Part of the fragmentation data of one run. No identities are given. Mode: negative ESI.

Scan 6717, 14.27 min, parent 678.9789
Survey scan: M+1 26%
• mz 61.013 intensity 86
• mz 94.885 intensity 35
• mz 134.986 intensity 35
• mz 166.992 intensity 1000
• mz 170.926 intensity 41
• mz 302.189 intensity 101
• mz 314.987 intensity 142
• mz 490.900 intensity 42
• mz 678.982 intensity 131

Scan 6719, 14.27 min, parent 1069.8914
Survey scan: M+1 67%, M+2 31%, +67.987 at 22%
• mz 78.958 intensity 836
• mz 168.042 intensity 624
• mz 255.231 intensity 1000
• mz 302.189 intensity 450
• mz 445.748 intensity 228
• mz 448.065 intensity 214
• mz 501.400 intensity 180
• mz 753.627 intensity 285
• mz 1009.863 intensity 225

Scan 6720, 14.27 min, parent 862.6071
• mz 61.006 intensity 1000
• mz 77.008 intensity 412
• mz 213.015 intensity 454
• mz 697.525 intensity 441

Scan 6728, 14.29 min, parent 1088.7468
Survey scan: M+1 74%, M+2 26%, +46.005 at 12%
• mz 101.071 intensity 452
• mz 104.048 intensity 265
• mz 143.118 intensity 800
• mz 155.082 intensity 725
• mz 186.124 intensity 602
• mz 197.129 intensity 1000
• mz 225.161 intensity 281
• mz 320.020 intensity 325
• mz 922.163 intensity 311
• mz 1088.735 intensity 677

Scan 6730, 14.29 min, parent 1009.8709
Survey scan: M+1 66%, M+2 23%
• mz 78.958 intensity 971
• mz 168.042 intensity 492
• mz 223.186 intensity 111
• mz 255.233 intensity 1000
• mz 283.264 intensity 155
• mz 447.379 intensity 107
• mz 521.911 intensity 109
• mz 753.627 intensity 369
• mz 952.283 intensity 114

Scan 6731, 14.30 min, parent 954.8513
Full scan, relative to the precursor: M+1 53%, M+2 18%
• mz 186.029 intensity 458
• mz 288.971 intensity 479
• mz 302.184 intensity 1000
• mz 396.250 intensity 507
• mz 710.528 intensity 813
• mz 858.572 intensity 524

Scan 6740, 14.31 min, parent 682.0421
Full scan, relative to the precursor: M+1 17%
• mz 61.008 intensity 313
• mz 61.011 intensity 341
• mz 106.125 intensity 261
• mz 204.977 intensity 246
• mz 213.013 intensity 267
• mz 241.053 intensity 218
• mz 453.031 intensity 1000
• mz 616.653 intensity 228
• mz 682.043 intensity 350

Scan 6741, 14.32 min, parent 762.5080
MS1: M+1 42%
• mz 61.009 intensity 558
• mz 61.013 intensity 842
• mz 99.047 intensity 337
• mz 124.942 intensity 366
• mz 167.030 intensity 385
• mz 235.893 intensity 365
• mz 255.233 intensity 489
• mz 302.238 intensity 1000

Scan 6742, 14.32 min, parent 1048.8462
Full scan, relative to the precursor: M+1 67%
• mz 109.902 intensity 455
• mz 219.065 intensity 1000
• mz 233.082 intensity 733
• mz 252.790 intensity 413
• mz 255.233 intensity 479
• mz 270.277 intensity 422
• mz 771.327 intensity 515
• mz 938.337 intensity 492

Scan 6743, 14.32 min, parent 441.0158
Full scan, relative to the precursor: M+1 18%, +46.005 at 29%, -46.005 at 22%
• mz 61.010 intensity 131
• mz 68.000 intensity 57
• mz 96.959 intensity 131
• mz 302.191 intensity 97
• mz 441.017 intensity 1000

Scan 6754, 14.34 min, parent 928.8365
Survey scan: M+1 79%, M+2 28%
• mz 81.018 intensity 228
• mz 279.234 intensity 456
• mz 302.238 intensity 1000
• mz 709.666 intensity 395
• mz 709.796 intensity 400

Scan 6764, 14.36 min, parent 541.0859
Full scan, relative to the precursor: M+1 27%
• mz 75.080 intensity 34
• mz 195.023 intensity 77
• mz 213.014 intensity 813
• mz 231.024 intensity 47
• mz 251.171 intensity 42
• mz 379.178 intensity 42
• mz 443.459 intensity 38
• mz 497.018 intensity 77
• mz 497.096 intensity 1000

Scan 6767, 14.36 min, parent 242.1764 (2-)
• mz 61.011 intensity 32
• mz 92.994 intensity 20
• mz 122.733 intensity 15
• mz 159.696 intensity 18
• mz 181.159 intensity 315
• mz 202.993 intensity 22
• mz 222.999 intensity 19
• mz 224.165 intensity 87
• mz 225.149 intensity 505
• mz 242.176 intensity 1000

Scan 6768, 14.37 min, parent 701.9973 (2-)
• mz 119.336 intensity 25
• mz 152.995 intensity 168
• mz 255.233 intensity 856
• mz 256.237 intensity 105
• mz 281.214 intensity 51
• mz 281.249 intensity 1000
• mz 282.251 intensity 143
• mz 283.263 intensity 32
• mz 366.200 intensity 24
• mz 391.228 intensity 67

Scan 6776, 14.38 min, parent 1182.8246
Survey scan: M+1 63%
• mz 154.467 intensity 952
• mz 159.277 intensity 873
• mz 179.800 intensity 979
• mz 236.195 intensity 1000

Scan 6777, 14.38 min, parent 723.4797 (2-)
• mz 131.692 intensity 48
• mz 152.996 intensity 100
• mz 187.691 intensity 46
• mz 242.139 intensity 55
• mz 279.233 intensity 1000
• mz 280.235 intensity 64
• mz 317.053 intensity 54
• mz 404.811 intensity 43
• mz 415.226 intensity 81
• mz 498.598 intensity 55

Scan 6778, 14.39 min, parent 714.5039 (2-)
• mz 152.995 intensity 243
• mz 255.203 intensity 63
• mz 255.233 intensity 1000
• mz 256.236 intensity 145
• mz 279.233 intensity 194
• mz 281.249 intensity 847
• mz 282.250 intensity 100
• mz 307.265 intensity 406
• mz 308.267 intensity 60
• mz 391.226 intensity 106

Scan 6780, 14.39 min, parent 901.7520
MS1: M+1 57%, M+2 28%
• mz 275.281 intensity 1000
• mz 341.293 intensity 751
• mz 624.056 intensity 864
• mz 703.683 intensity 890

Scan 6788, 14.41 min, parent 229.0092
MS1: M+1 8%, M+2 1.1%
• mz 229.009 intensity 1000

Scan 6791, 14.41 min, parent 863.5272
• mz 61.013 intensity 631
• mz 213.014 intensity 1000
• mz 302.239 intensity 852
• mz 390.917 intensity 537
• mz 709.292 intensity 649
• mz 709.411 intensity 724

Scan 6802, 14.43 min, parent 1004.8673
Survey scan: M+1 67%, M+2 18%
• mz 80.285 intensity 153
• mz 100.841 intensity 144
• mz 104.118 intensity 139
• mz 107.747 intensity 143
• mz 116.061 intensity 163
• mz 215.593 intensity 1000

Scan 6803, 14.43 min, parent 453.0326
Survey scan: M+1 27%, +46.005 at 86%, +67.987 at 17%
• mz 61.014 intensity 175
• mz 69.968 intensity 86
• mz 143.011 intensity 247
• mz 149.880 intensity 95
• mz 213.014 intensity 578
• mz 286.127 intensity 91
• mz 302.244 intensity 220
• mz 453.034 intensity 1000

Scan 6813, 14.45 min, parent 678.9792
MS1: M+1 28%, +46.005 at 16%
• mz 61.014 intensity 125
• mz 166.992 intensity 1000
• mz 276.906 intensity 63
• mz 281.853 intensity 57
• mz 302.239 intensity 119
• mz 314.986 intensity 145
• mz 387.232 intensity 56
• mz 526.772 intensity 66
• mz 593.779 intensity 54
• mz 678.981 intensity 93

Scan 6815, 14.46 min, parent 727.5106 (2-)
• mz 152.995 intensity 292
• mz 254.044 intensity 145
• mz 255.233 intensity 571
• mz 279.233 intensity 1000
• mz 281.249 intensity 744
• mz 282.252 intensity 158
• mz 283.264 intensity 537
• mz 307.264 intensity 559
• mz 446.443 intensity 178
• mz 718.336 intensity 144

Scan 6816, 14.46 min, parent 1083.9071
• mz 78.958 intensity 1000
• mz 84.096 intensity 398
• mz 168.044 intensity 514
• mz 255.234 intensity 702
• mz 302.188 intensity 843
• mz 394.802 intensity 406
• mz 446.069 intensity 391
• mz 913.565 intensity 461

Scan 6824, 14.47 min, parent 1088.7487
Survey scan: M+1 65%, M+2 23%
• mz 143.118 intensity 340
• mz 155.082 intensity 621
• mz 186.125 intensity 378
• mz 197.130 intensity 1000
• mz 227.770 intensity 287
• mz 256.204 intensity 371
• mz 418.453 intensity 283
• mz 508.348 intensity 314
• mz 893.623 intensity 323
• mz 1088.741 intensity 435

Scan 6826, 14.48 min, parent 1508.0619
• mz 152.995 intensity 458
• mz 217.943 intensity 96
• mz 217.964 intensity 152
• mz 279.233 intensity 1000
• mz 321.607 intensity 92
• mz 339.326 intensity 434
• mz 415.227 intensity 154
• mz 475.316 intensity 116
• mz 886.025 intensity 73
• mz 1144.956 intensity 66

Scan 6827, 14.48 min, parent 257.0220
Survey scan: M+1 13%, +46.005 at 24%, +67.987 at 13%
• mz 61.013 intensity 189
• mz 190.993 intensity 126
• mz 213.015 intensity 1000
• mz 216.990 intensity 524
• mz 219.846 intensity 128
• mz 220.846 intensity 114
• mz 221.842 intensity 252
• mz 228.988 intensity 212
• mz 236.994 intensity 235
• mz 257.022 intensity 620

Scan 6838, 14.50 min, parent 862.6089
• mz 61.016 intensity 1000
• mz 213.014 intensity 791
• mz 397.989 intensity 450
• mz 504.538 intensity 492
• mz 710.777 intensity 732

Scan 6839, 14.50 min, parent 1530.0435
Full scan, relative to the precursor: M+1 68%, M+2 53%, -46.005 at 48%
• mz 108.338 intensity 192
• mz 152.995 intensity 445
• mz 170.650 intensity 206
• mz 217.202 intensity 214
• mz 217.223 intensity 690
• mz 259.542 intensity 180
• mz 279.232 intensity 1000
• mz 339.327 intensity 405
• mz 454.983 intensity 193
• mz 852.786 intensity 181

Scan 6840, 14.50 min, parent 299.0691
• mz 59.012 intensity 85
• mz 182.987 intensity 72
• mz 213.014 intensity 86
• mz 217.196 intensity 73
• mz 217.218 intensity 182
• mz 238.993 intensity 111
• mz 257.022 intensity 1000
• mz 258.999 intensity 96
• mz 278.984 intensity 774
• mz 299.069 intensity 427

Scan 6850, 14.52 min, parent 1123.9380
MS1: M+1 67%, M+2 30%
• mz 78.958 intensity 583
• mz 168.042 intensity 490
• mz 283.264 intensity 1000
• mz 302.192 intensity 199
• mz 672.899 intensity 180
• mz 704.508 intensity 196
• mz 779.643 intensity 254
• mz 1063.904 intensity 207
• mz 1068.807 intensity 186
• mz 1086.659 intensity 189

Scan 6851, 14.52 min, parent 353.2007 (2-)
• mz 56.185 intensity 36
• mz 61.014 intensity 65
• mz 63.913 intensity 34
• mz 96.959 intensity 307
• mz 120.838 intensity 36
• mz 264.989 intensity 44
• mz 266.985 intensity 60
• mz 302.242 intensity 91
• mz 332.988 intensity 52
• mz 353.200 intensity 1000

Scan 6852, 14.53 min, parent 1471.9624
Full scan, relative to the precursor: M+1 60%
• mz 114.080 intensity 132
• mz 253.840 intensity 180
• mz 254.865 intensity 161
• mz 279.233 intensity 1000
• mz 280.239 intensity 198
• mz 302.185 intensity 384
• mz 427.748 intensity 179
• mz 653.752 intensity 156
• mz 709.937 intensity 224

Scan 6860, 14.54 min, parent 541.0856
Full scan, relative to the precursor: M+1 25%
• mz 195.023 intensity 49
• mz 212.992 intensity 55
• mz 213.014 intensity 738
• mz 231.023 intensity 50
• mz 347.233 intensity 36
• mz 429.072 intensity 43
• mz 497.095 intensity 1000
• mz 505.047 intensity 38

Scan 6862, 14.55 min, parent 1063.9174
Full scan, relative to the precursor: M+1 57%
• mz 78.958 intensity 886
• mz 168.043 intensity 571
• mz 255.033 intensity 140
• mz 283.264 intensity 1000
• mz 453.413 intensity 123
• mz 695.217 intensity 125
• mz 779.639 intensity 270

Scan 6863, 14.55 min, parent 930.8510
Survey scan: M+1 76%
• mz 90.378 intensity 336
• mz 111.809 intensity 381
• mz 135.833 intensity 357
• mz 168.460 intensity 351
• mz 216.632 intensity 671
• mz 216.656 intensity 1000
• mz 255.233 intensity 761
• mz 334.695 intensity 370

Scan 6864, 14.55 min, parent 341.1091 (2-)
• mz 59.013 intensity 598
• mz 71.013 intensity 329
• mz 89.023 intensity 1000
• mz 101.023 intensity 256
• mz 113.023 intensity 283
• mz 119.034 intensity 396
• mz 179.055 intensity 165
• mz 216.645 intensity 195
• mz 216.990 intensity 143
• mz 300.990 intensity 169

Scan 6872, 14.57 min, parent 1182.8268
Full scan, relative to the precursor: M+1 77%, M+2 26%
• mz 103.020 intensity 778
• mz 103.116 intensity 630
• mz 108.888 intensity 725
• mz 155.081 intensity 1000
• mz 197.130 intensity 829
• mz 346.124 intensity 735
• mz 615.733 intensity 759
• mz 768.883 intensity 752

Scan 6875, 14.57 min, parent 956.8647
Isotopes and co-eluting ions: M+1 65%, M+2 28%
• mz 281.245 intensity 1000
• mz 304.692 intensity 748
• mz 657.203 intensity 702
• mz 704.685 intensity 778

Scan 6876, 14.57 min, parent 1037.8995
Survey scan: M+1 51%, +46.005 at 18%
• mz 78.958 intensity 1000
• mz 132.135 intensity 156
• mz 168.043 intensity 603
• mz 255.233 intensity 323
• mz 283.264 intensity 553
• mz 302.190 intensity 397
• mz 655.260 intensity 167
• mz 704.712 intensity 231
• mz 753.631 intensity 255
• mz 781.653 intensity 152

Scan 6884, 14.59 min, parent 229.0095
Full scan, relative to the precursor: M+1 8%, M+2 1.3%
• mz 229.009 intensity 1000

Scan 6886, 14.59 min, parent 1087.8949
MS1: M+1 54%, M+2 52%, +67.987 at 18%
• mz 78.958 intensity 947
• mz 118.886 intensity 522
• mz 168.042 intensity 1000
• mz 283.267 intensity 984
• mz 535.735 intensity 622

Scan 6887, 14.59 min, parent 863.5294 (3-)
• mz 435.024 intensity 1000

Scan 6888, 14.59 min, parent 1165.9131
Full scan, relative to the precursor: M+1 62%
• mz 112.984 intensity 1000
• mz 153.951 intensity 419
• mz 210.576 intensity 475
• mz 476.001 intensity 449

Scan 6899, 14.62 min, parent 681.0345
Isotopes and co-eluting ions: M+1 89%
• mz 61.012 intensity 1000
• mz 150.154 intensity 416
• mz 459.866 intensity 453
• mz 681.035 intensity 476

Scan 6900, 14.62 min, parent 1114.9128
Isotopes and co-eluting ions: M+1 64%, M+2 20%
• mz 158.947 intensity 843
• mz 245.940 intensity 809
• mz 269.733 intensity 932
• mz 508.860 intensity 813
• mz 721.593 intensity 769
• mz 1057.313 intensity 1000

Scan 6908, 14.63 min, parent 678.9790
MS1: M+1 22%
• mz 61.013 intensity 79
• mz 61.016 intensity 96
• mz 166.992 intensity 1000
• mz 191.239 intensity 38
• mz 216.144 intensity 54
• mz 302.237 intensity 119
• mz 314.985 intensity 240
• mz 419.091 intensity 44
• mz 678.983 intensity 134

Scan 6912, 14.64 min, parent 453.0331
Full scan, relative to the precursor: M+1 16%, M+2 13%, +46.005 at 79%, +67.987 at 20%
• mz 95.856 intensity 68
• mz 143.010 intensity 220
• mz 213.014 intensity 556
• mz 277.870 intensity 84
• mz 302.227 intensity 103
• mz 332.315 intensity 82
• mz 453.035 intensity 1000

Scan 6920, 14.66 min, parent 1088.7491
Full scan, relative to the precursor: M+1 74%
• mz 101.071 intensity 341
• mz 115.087 intensity 324
• mz 143.119 intensity 487
• mz 144.102 intensity 625
• mz 155.082 intensity 616
• mz 186.126 intensity 512
• mz 197.130 intensity 1000
• mz 256.202 intensity 332
• mz 893.621 intensity 513
• mz 1088.751 intensity 328

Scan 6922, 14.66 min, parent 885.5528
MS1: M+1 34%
• mz 116.931 intensity 771
• mz 165.063 intensity 859
• mz 229.215 intensity 923
• mz 375.122 intensity 1000

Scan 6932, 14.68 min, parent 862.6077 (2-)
• mz 125.866 intensity 512
• mz 434.032 intensity 923
• mz 435.024 intensity 1000
• mz 1199.109 intensity 627

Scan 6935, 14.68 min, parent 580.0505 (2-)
• mz 60.836 intensity 72
• mz 60.839 intensity 76
• mz 98.360 intensity 55
• mz 140.506 intensity 58
• mz 168.524 intensity 53
• mz 215.663 intensity 92
• mz 215.688 intensity 259
• mz 367.034 intensity 124
• mz 540.446 intensity 56
• mz 580.050 intensity 1000

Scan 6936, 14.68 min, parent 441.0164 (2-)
• mz 52.655 intensity 90
• mz 60.835 intensity 172
• mz 96.959 intensity 142
• mz 182.326 intensity 91
• mz 215.658 intensity 316
• mz 215.683 intensity 208
• mz 230.867 intensity 81
• mz 264.419 intensity 82
• mz 308.919 intensity 80
• mz 441.018 intensity 1000

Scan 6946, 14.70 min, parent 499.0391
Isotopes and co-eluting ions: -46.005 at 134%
• mz 61.016 intensity 312
• mz 453.030 intensity 1000
• mz 457.948 intensity 180
• mz 478.566 intensity 158

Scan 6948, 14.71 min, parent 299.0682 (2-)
• mz 60.720 intensity 79
• mz 90.890 intensity 67
• mz 213.015 intensity 78
• mz 217.216 intensity 196
• mz 232.983 intensity 94
• mz 238.994 intensity 86
• mz 253.256 intensity 67
• mz 257.021 intensity 1000
• mz 278.984 intensity 577
• mz 299.068 intensity 407

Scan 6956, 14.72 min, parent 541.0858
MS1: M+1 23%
• mz 84.952 intensity 44
• mz 195.024 intensity 91
• mz 213.014 intensity 803
• mz 214.918 intensity 39
• mz 231.025 intensity 40
• mz 257.004 intensity 66
• mz 339.875 intensity 39
• mz 497.096 intensity 1000

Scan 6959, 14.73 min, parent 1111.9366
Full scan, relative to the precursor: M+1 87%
• mz 78.958 intensity 784
• mz 160.828 intensity 415
• mz 168.044 intensity 490
• mz 283.263 intensity 1000
• mz 309.374 intensity 418
• mz 578.884 intensity 474
• mz 644.265 intensity 421
• mz 767.641 intensity 503

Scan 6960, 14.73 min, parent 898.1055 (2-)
• mz 154.729 intensity 241
• mz 227.201 intensity 1000
• mz 253.797 intensity 273
• mz 269.875 intensity 245
• mz 487.402 intensity 252
• mz 513.237 intensity 237
• mz 703.771 intensity 328
• mz 960.157 intensity 240
• mz 971.666 intensity 245
• mz 1733.001 intensity 277

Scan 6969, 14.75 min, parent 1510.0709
• mz 152.996 intensity 333
• mz 176.910 intensity 234
• mz 216.502 intensity 1000
• mz 279.234 intensity 469
• mz 281.249 intensity 233
• mz 339.328 intensity 427
• mz 683.421 intensity 232
• mz 840.100 intensity 226
• mz 922.455 intensity 220
• mz 1015.397 intensity 237

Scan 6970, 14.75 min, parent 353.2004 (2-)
• mz 61.014 intensity 64
• mz 61.017 intensity 71
• mz 96.959 intensity 427
• mz 98.184 intensity 51
• mz 263.883 intensity 55
• mz 266.987 intensity 65
• mz 302.188 intensity 77
• mz 312.991 intensity 67
• mz 334.842 intensity 51
• mz 353.201 intensity 1000

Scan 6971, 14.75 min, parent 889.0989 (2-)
• mz 162.352 intensity 163
• mz 214.513 intensity 170
• mz 227.201 intensity 1000
• mz 302.240 intensity 492
• mz 552.309 intensity 171
• mz 652.388 intensity 335
• mz 713.283 intensity 348
• mz 1129.720 intensity 179
• mz 1222.129 intensity 192
• mz 1761.858 intensity 183

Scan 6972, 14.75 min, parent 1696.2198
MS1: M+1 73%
• mz 307.468 intensity 659
• mz 713.291 intensity 1000
• mz 713.416 intensity 755
• mz 1479.094 intensity 730

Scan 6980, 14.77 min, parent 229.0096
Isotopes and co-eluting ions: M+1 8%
• mz 229.009 intensity 1000

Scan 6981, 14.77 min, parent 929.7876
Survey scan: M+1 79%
• mz 74.007 intensity 777
• mz 225.325 intensity 646
• mz 235.344 intensity 710
• mz 709.064 intensity 1000
• mz 762.668 intensity 763

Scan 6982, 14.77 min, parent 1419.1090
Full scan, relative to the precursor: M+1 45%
• mz 112.080 intensity 268
• mz 217.255 intensity 1000
• mz 754.546 intensity 303
• mz 1388.117 intensity 320

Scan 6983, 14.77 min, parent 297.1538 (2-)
• mz 61.010 intensity 42
• mz 139.137 intensity 22
• mz 183.011 intensity 105
• mz 228.989 intensity 35
• mz 248.994 intensity 30
• mz 256.984 intensity 81
• mz 276.991 intensity 82
• mz 297.153 intensity 1000
• mz 302.193 intensity 46
• mz 307.022 intensity 21

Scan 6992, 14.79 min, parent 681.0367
• mz 89.959 intensity 877
• mz 108.069 intensity 815
• mz 626.469 intensity 1000

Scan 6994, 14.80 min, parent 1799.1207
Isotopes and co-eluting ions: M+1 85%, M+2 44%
• mz 211.762 intensity 525
• mz 555.419 intensity 597
• mz 703.338 intensity 629
• mz 1799.100 intensity 1000

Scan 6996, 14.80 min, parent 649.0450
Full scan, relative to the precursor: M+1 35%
• mz 60.038 intensity 108
• mz 61.005 intensity 187
• mz 61.008 intensity 187
• mz 74.923 intensity 115
• mz 165.141 intensity 127
• mz 411.201 intensity 128
• mz 435.022 intensity 237
• mz 649.049 intensity 1000

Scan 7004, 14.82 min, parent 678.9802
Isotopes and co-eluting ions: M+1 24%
• mz 61.014 intensity 53
• mz 61.017 intensity 47
• mz 67.995 intensity 41
• mz 163.051 intensity 37
• mz 166.992 intensity 1000
• mz 176.811 intensity 35
• mz 206.164 intensity 34
• mz 309.228 intensity 38
• mz 314.988 intensity 156
• mz 678.979 intensity 98

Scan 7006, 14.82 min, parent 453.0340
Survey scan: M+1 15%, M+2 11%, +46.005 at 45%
• mz 57.924 intensity 68
• mz 61.015 intensity 175
• mz 96.959 intensity 96
• mz 143.011 intensity 234
• mz 177.927 intensity 73
• mz 213.015 intensity 450
• mz 302.244 intensity 117
• mz 387.984 intensity 76
• mz 432.227 intensity 69
• mz 453.035 intensity 1000

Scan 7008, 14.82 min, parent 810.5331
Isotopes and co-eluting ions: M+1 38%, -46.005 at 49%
• mz 57.676 intensity 394
• mz 61.007 intensity 1000
• mz 124.714 intensity 348
• mz 169.338 intensity 422
• mz 274.358 intensity 356
• mz 283.266 intensity 945
• mz 442.064 intensity 460

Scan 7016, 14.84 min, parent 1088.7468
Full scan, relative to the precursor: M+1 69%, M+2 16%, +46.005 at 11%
• mz 143.118 intensity 893
• mz 155.081 intensity 788
• mz 186.124 intensity 583
• mz 197.130 intensity 1000
• mz 256.203 intensity 579
• mz 493.145 intensity 376
• mz 508.347 intensity 532
• mz 634.736 intensity 408
• mz 806.435 intensity 420
• mz 1088.749 intensity 571

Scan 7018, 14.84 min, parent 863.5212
• mz 73.998 intensity 247
• mz 213.014 intensity 693
• mz 216.059 intensity 1000
• mz 240.078 intensity 259
• mz 390.126 intensity 268
• mz 643.865 intensity 290
• mz 759.678 intensity 262

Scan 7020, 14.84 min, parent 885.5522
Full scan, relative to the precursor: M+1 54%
• mz 149.908 intensity 522
• mz 283.265 intensity 562
• mz 302.237 intensity 1000
• mz 453.962 intensity 442
• mz 546.114 intensity 493
• mz 668.884 intensity 532

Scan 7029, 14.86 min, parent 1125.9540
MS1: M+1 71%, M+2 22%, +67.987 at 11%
• mz 78.958 intensity 696
• mz 85.950 intensity 161
• mz 168.042 intensity 747
• mz 283.265 intensity 1000
• mz 754.014 intensity 182
• mz 781.662 intensity 438
• mz 953.998 intensity 225
• mz 1065.941 intensity 217

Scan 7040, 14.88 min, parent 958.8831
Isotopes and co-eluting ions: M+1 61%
• mz 76.931 intensity 487
• mz 217.946 intensity 1000
• mz 275.970 intensity 423
• mz 281.247 intensity 460
• mz 283.264 intensity 454
• mz 406.988 intensity 465
• mz 954.102 intensity 596
• mz 954.307 intensity 504

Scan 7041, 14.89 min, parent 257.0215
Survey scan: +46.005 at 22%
• mz 92.995 intensity 136
• mz 145.084 intensity 99
• mz 188.994 intensity 91
• mz 213.014 intensity 1000
• mz 216.989 intensity 392
• mz 217.939 intensity 276
• mz 221.843 intensity 141
• mz 228.989 intensity 233
• mz 236.996 intensity 122
• mz 257.026 intensity 615

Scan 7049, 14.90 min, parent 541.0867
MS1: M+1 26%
• mz 61.010 intensity 38
• mz 73.937 intensity 37
• mz 77.010 intensity 38
• mz 195.024 intensity 124
• mz 213.014 intensity 915
• mz 225.012 intensity 40
• mz 257.006 intensity 44
• mz 378.803 intensity 35
• mz 497.097 intensity 1000

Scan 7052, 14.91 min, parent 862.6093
• mz 213.015 intensity 470
• mz 217.220 intensity 1000
• mz 282.080 intensity 240
• mz 302.198 intensity 285
• mz 856.386 intensity 248

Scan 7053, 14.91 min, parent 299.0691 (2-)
• mz 60.721 intensity 84
• mz 116.994 intensity 64
• mz 213.015 intensity 136
• mz 217.208 intensity 205
• mz 232.984 intensity 85
• mz 238.995 intensity 109
• mz 253.254 intensity 71
• mz 257.022 intensity 1000
• mz 278.985 intensity 620
• mz 299.069 intensity 482

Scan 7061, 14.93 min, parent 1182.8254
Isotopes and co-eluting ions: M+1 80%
• mz 124.873 intensity 536
• mz 155.081 intensity 1000
• mz 602.053 intensity 570
• mz 747.155 intensity 656

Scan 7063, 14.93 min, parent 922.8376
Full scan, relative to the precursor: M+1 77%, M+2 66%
• mz 111.630 intensity 678
• mz 208.954 intensity 818
• mz 229.333 intensity 711
• mz 667.361 intensity 771
• mz 713.483 intensity 1000

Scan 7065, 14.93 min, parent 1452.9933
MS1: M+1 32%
• mz 152.995 intensity 421
• mz 171.063 intensity 302
• mz 279.234 intensity 1000
• mz 281.249 intensity 504
• mz 373.308 intensity 370
• mz 527.707 intensity 330
• mz 599.934 intensity 317

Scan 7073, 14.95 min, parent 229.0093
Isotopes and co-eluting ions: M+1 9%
• mz 229.009 intensity 1000

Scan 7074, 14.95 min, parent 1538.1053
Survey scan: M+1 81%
• mz 152.995 intensity 584
• mz 217.254 intensity 846
• mz 279.233 intensity 1000
• mz 281.248 intensity 313
• mz 367.358 intensity 515

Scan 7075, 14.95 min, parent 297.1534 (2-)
• mz 61.011 intensity 36
• mz 183.011 intensity 102
• mz 183.139 intensity 26
• mz 184.019 intensity 25
• mz 214.135 intensity 18
• mz 228.989 intensity 39
• mz 256.984 intensity 72
• mz 276.990 intensity 56
• mz 297.153 intensity 1000
• mz 302.238 intensity 34

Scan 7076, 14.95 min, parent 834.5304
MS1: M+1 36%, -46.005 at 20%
• mz 61.009 intensity 1000
• mz 94.024 intensity 501
• mz 240.142 intensity 500
• mz 283.264 intensity 695

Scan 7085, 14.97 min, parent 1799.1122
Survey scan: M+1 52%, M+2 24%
• mz 226.090 intensity 942
• mz 1321.526 intensity 1000

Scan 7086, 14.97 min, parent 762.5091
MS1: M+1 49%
• mz 61.016 intensity 1000
• mz 65.053 intensity 439
• mz 159.879 intensity 459
• mz 214.955 intensity 391

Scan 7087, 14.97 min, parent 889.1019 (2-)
• mz 141.594 intensity 234
• mz 216.687 intensity 834
• mz 227.201 intensity 1000
• mz 489.919 intensity 220
• mz 652.384 intensity 246
• mz 668.049 intensity 208
• mz 683.924 intensity 234
• mz 745.654 intensity 215
• mz 774.982 intensity 265
• mz 1385.679 intensity 214

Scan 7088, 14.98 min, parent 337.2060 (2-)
• mz 61.008 intensity 63
• mz 61.012 intensity 39
• mz 96.959 intensity 282
• mz 266.986 intensity 56
• mz 268.985 intensity 37
• mz 276.990 intensity 47
• mz 288.990 intensity 40
• mz 296.996 intensity 48
• mz 316.980 intensity 170
• mz 337.206 intensity 1000

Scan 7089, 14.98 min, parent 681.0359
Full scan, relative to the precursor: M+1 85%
• mz 61.005 intensity 881
• mz 61.008 intensity 1000
• mz 239.095 intensity 610
• mz 251.015 intensity 627
• mz 375.734 intensity 717
• mz 681.038 intensity 954

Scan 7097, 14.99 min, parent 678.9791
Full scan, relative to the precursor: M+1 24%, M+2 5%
• mz 57.990 intensity 39
• mz 58.906 intensity 40
• mz 61.015 intensity 104
• mz 166.992 intensity 1000
• mz 290.343 intensity 44
• mz 314.986 intensity 140
• mz 502.388 intensity 41
• mz 678.982 intensity 106

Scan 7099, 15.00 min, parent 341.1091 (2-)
• mz 59.013 intensity 543
• mz 71.013 intensity 338
• mz 89.023 intensity 1000
• mz 101.023 intensity 240
• mz 113.023 intensity 179
• mz 119.034 intensity 297
• mz 179.055 intensity 167
• mz 215.598 intensity 264
• mz 300.992 intensity 196
• mz 341.108 intensity 116

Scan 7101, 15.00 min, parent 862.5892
• mz 61.006 intensity 1000
• mz 99.988 intensity 485
• mz 114.004 intensity 533
• mz 147.117 intensity 480
• mz 213.012 intensity 783
• mz 249.055 intensity 492
• mz 470.018 intensity 495

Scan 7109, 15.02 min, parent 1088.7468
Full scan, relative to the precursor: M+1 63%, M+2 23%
• mz 143.118 intensity 349
• mz 155.082 intensity 471
• mz 186.124 intensity 393
• mz 197.129 intensity 692
• mz 256.202 intensity 306
• mz 310.214 intensity 229
• mz 508.351 intensity 200
• mz 893.622 intensity 733
• mz 932.658 intensity 220
• mz 1088.747 intensity 1000

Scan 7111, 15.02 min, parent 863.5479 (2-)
• mz 60.555 intensity 157
• mz 60.800 intensity 390
• mz 68.488 intensity 168
• mz 158.305 intensity 163
• mz 179.606 intensity 166
• mz 202.239 intensity 170
• mz 213.014 intensity 272
• mz 216.046 intensity 1000
• mz 259.585 intensity 187
• mz 526.410 intensity 169

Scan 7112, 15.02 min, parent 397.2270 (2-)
• mz 61.010 intensity 198
• mz 79.019 intensity 90
• mz 96.959 intensity 428
• mz 290.986 intensity 112
• mz 302.188 intensity 135
• mz 313.029 intensity 86
• mz 339.198 intensity 89
• mz 356.985 intensity 101
• mz 376.983 intensity 98
• mz 397.227 intensity 1000

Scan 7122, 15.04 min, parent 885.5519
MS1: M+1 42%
• mz 283.265 intensity 488
• mz 302.240 intensity 1000
• mz 648.463 intensity 535
• mz 709.903 intensity 654

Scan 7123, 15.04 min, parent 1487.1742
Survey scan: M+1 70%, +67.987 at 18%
• mz 106.915 intensity 408
• mz 114.064 intensity 414
• mz 302.238 intensity 1000
• mz 425.184 intensity 468
• mz 561.656 intensity 580
• mz 1021.407 intensity 475
• mz 1150.474 intensity 515
• mz 1487.157 intensity 703

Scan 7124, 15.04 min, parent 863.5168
• mz 61.017 intensity 901
• mz 162.094 intensity 408
• mz 213.014 intensity 934
• mz 302.244 intensity 1000
• mz 637.434 intensity 470
• mz 692.956 intensity 464
• mz 711.266 intensity 808

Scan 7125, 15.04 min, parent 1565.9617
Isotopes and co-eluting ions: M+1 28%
• mz 111.001 intensity 531
• mz 126.094 intensity 473
• mz 126.508 intensity 523
• mz 144.881 intensity 559
• mz 253.105 intensity 491
• mz 446.717 intensity 498
• mz 711.335 intensity 1000
• mz 942.996 intensity 601

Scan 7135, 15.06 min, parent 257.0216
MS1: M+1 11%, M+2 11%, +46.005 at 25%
• mz 59.995 intensity 79
• mz 61.009 intensity 196
• mz 213.014 intensity 1000
• mz 216.990 intensity 404
• mz 228.988 intensity 185
• mz 236.997 intensity 256

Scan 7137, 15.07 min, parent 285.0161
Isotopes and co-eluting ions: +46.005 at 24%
• mz 178.994 intensity 142
• mz 182.921 intensity 113
• mz 216.989 intensity 293
• mz 236.996 intensity 126
• mz 244.982 intensity 262
• mz 245.007 intensity 122
• mz 256.897 intensity 126
• mz 257.022 intensity 1000
• mz 264.987 intensity 734

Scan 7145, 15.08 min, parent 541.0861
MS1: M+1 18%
• mz 85.102 intensity 44
• mz 157.170 intensity 39
• mz 195.023 intensity 97
• mz 212.993 intensity 52
• mz 213.014 intensity 671
• mz 231.024 intensity 47
• mz 257.004 intensity 51
• mz 302.194 intensity 38
• mz 332.748 intensity 55
• mz 497.095 intensity 1000

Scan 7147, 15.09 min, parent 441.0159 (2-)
• mz 60.658 intensity 113
• mz 91.084 intensity 59
• mz 96.959 intensity 203
• mz 103.850 intensity 60
• mz 124.637 intensity 71
• mz 162.491 intensity 63
• mz 167.351 intensity 72
• mz 218.941 intensity 108
• mz 370.521 intensity 82
• mz 441.016 intensity 1000

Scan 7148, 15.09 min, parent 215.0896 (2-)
• mz 60.659 intensity 196
• mz 96.959 intensity 156
• mz 125.872 intensity 454
• mz 128.995 intensity 383
• mz 166.992 intensity 765
• mz 182.860 intensity 190
• mz 194.987 intensity 1000
• mz 195.006 intensity 304
• mz 218.932 intensity 136
• mz 218.953 intensity 254

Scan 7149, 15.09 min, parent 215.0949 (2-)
• mz 60.655 intensity 165
• mz 116.995 intensity 154
• mz 125.872 intensity 205
• mz 128.995 intensity 160
• mz 164.995 intensity 158
• mz 166.991 intensity 636
• mz 186.999 intensity 166
• mz 194.987 intensity 1000
• mz 195.005 intensity 261
• mz 218.936 intensity 359

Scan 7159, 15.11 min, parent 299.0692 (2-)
• mz 138.231 intensity 71
• mz 192.989 intensity 78
• mz 213.015 intensity 155
• mz 218.838 intensity 164
• mz 238.994 intensity 89
• mz 257.022 intensity 1000
• mz 273.645 intensity 85
• mz 278.985 intensity 900
• mz 299.068 intensity 644
• mz 320.800 intensity 72

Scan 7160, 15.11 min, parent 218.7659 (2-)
• mz 60.887 intensity 277
• mz 61.698 intensity 151
• mz 132.990 intensity 262
• mz 154.993 intensity 263
• mz 170.987 intensity 392
• mz 178.992 intensity 525
• mz 190.991 intensity 265
• mz 198.982 intensity 1000
• mz 199.000 intensity 596
• mz 215.296 intensity 950

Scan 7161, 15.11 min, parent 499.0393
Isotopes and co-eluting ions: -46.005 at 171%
• mz 78.089 intensity 135
• mz 213.014 intensity 169
• mz 217.829 intensity 133
• mz 302.198 intensity 183
• mz 453.033 intensity 1000
• mz 466.796 intensity 144

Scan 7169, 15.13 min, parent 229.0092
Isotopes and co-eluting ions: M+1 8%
• mz 229.009 intensity 1000

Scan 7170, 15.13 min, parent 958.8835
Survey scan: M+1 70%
• mz 82.084 intensity 468
• mz 302.244 intensity 1000
• mz 368.174 intensity 517
• mz 405.808 intensity 516
• mz 713.454 intensity 740

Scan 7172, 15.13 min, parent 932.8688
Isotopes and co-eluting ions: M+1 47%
• mz 110.971 intensity 994
• mz 120.844 intensity 975
• mz 142.856 intensity 806
• mz 251.066 intensity 857
• mz 261.007 intensity 765
• mz 270.062 intensity 726
• mz 405.424 intensity 824
• mz 534.862 intensity 1000

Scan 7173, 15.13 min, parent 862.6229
• mz 61.006 intensity 1000
• mz 68.943 intensity 449
• mz 68.974 intensity 449
• mz 69.950 intensity 401
• mz 213.014 intensity 682
• mz 608.192 intensity 432

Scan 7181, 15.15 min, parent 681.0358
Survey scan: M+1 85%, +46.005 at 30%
• mz 61.016 intensity 253
• mz 61.019 intensity 649
• mz 83.035 intensity 294
• mz 93.117 intensity 256
• mz 97.921 intensity 304
• mz 299.265 intensity 257
• mz 302.187 intensity 1000
• mz 681.035 intensity 457

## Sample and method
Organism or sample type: Mus musculus
Mass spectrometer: Thermo Q Exactive HF-X Orbitrap
Material: liver
Genotype: wild type
Extract: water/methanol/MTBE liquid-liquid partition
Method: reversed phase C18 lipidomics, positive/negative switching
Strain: C57BL/6J
This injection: experimental factor(s): p53 +/+
Project: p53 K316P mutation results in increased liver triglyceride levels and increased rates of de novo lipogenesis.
